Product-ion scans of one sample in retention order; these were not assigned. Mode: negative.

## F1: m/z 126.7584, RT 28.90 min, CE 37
126.9051	100

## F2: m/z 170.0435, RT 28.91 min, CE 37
75.0872	6
84.1165	5
102.0560	100
122.0556	7

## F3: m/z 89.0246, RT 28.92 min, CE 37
72.7602	7
89.0245	100

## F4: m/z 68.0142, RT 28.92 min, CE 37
50.0034	82
68.0142	100

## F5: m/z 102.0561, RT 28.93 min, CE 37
52.2794	23
56.3585	21
71.0938	91
71.0978	51
84.7145	20
102.0563	100

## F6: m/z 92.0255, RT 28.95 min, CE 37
65.0145	100
92.0255	26

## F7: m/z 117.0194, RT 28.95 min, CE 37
73.0295	92
81.0701	7
90.0097	19
117.0209	100

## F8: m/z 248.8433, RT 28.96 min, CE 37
98.9492	100
126.9052	10
248.8437	15

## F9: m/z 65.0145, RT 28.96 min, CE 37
64.0065	7
65.0144	100

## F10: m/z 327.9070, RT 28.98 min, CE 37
126.9051	100

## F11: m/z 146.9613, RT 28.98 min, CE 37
71.2513	100
76.0847	18
76.3450	21
76.6863	17
118.9668	39
119.4372	17

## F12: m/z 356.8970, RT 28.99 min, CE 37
53.1256	12
54.2974	10
126.9054	100
332.3924	11

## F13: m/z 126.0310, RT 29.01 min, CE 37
68.9335	19
126.0311	100

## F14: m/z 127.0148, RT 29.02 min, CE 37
126.9051	100
127.0487	1

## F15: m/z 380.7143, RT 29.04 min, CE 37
126.9051	100
380.7148	15

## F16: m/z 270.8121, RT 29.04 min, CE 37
71.7602	3
71.7638	4
126.9051	100

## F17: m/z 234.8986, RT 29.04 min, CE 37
52.1743	5
57.4388	5
63.4325	4
70.7178	5
85.0045	27
96.9444	5
109.4325	5
110.2206	4
126.9051	100
182.7155	5

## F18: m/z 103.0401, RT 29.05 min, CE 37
59.0137	100
103.0402	10

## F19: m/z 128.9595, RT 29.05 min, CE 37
61.2132	19
67.7208	17
71.2557	100
78.5198	16
79.8930	16
91.2931	15
105.6607	19
124.7760	17

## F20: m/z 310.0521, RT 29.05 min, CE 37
102.0564	100
123.0740	27
126.9053	36
153.0297	29
170.0433	35
174.0777	49

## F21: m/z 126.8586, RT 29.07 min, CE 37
126.9050	100
127.0495	1

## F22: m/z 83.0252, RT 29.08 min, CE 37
55.3399	3
70.9817	21
83.0252	100

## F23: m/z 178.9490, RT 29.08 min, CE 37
54.1792	7
67.1295	7
74.1321	6
78.1121	6
85.3229	6
87.3456	6
119.5335	6
122.9594	30
124.2080	7
126.7299	7
150.9541	100

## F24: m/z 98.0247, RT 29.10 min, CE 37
53.2775	85
56.6780	82
61.3184	98
75.4292	81
81.6595	77
84.6346	79
94.3081	88
98.0247	100

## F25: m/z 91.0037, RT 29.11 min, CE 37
61.3987	79
65.2378	72
69.0570	100
80.5307	75
89.3538	91

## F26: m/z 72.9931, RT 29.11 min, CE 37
61.6861	55
72.9931	100

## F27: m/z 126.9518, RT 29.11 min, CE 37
126.9051	100
127.0491	1

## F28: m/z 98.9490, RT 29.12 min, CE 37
82.9541	4
98.9490	100

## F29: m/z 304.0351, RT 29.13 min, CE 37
58.8897	81
72.3446	100
72.7416	87
87.8331	83
141.9200	75

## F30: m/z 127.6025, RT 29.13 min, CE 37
92.0195	100
118.9754	81

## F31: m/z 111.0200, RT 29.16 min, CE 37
69.7127	43
71.6420	100
71.6457	90
75.5290	50
97.4542	51
107.4810	59
111.0203	84

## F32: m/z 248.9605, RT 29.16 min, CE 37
98.9491	100
126.9051	12

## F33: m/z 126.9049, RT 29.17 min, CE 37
126.9051	100

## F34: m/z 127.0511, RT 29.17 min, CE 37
126.9052	100

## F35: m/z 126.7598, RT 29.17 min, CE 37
126.9051	100
127.0481	1

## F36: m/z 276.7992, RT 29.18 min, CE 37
126.9051	100
276.7996	96

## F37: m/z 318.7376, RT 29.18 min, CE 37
52.9606	1
63.1489	1
70.7905	1
92.5900	1
126.9052	22
193.5571	2
218.6546	2
318.7379	100

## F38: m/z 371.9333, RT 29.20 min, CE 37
126.9050	100

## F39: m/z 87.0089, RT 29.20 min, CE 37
81.2066	100

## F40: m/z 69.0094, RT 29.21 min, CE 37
51.0065	4
69.0094	100

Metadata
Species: Mus musculus
MS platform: Thermo Q Exactive Plus Orbitrap
Material: primary hepatocytes
Time: 60 min after glutamine
Genotype: GLS2 knockout
Treatment: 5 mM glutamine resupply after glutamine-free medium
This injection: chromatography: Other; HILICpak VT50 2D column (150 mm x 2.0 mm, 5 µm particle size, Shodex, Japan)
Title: GLS2KO vs WT mouse hepatocytes
